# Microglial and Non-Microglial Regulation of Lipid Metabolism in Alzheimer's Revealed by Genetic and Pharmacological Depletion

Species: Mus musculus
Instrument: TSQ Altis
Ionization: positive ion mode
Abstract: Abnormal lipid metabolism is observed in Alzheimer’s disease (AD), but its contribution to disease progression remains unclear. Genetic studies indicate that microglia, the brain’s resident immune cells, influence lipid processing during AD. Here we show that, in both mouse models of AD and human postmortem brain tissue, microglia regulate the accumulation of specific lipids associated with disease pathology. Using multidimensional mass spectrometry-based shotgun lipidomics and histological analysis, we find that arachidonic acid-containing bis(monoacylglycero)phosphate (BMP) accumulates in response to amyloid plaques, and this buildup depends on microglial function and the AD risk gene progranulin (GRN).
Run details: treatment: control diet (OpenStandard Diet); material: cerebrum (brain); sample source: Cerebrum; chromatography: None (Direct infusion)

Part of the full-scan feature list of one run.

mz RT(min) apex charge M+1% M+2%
698.6 0.09 1.2e5 - - -
765.4 0.10 3.3e6 - - -
764.4 0.10 1.4e6 - - -
620.6 0.10 2.6e5 - - -
820.8 0.11 1.9e5 - - -
763.0 0.11 1.7e5 - - -
779.8 0.11 1.6e5 - - -
718.1 0.11 1.5e5 - - -
844.6 0.12 2.1e5 - - -
656.6 0.12 1.2e5 - - -
733.8 0.15 9.1e4 - - -
779.1 0.16 1.6e5 - - -
666.4 0.17 1.4e5 - - -
587.7 0.17 1.2e5 - - -
801.9 0.19 1.1e5 - - -
754.6 0.20 1.9e5 - - -
756.6 0.20 1.3e5 - - -
672.5 0.21 1.4e5 - - -
770.9 0.21 1.3e5 - - -
805.0 0.22 1.6e5 - - -
714.9 0.22 1.5e5 - - -
676.9 0.22 1.4e5 - - -
646.3 0.25 2.0e6 - - -
647.3 0.25 1.7e6 1 35 -
645.4 0.25 1.2e6 - - -
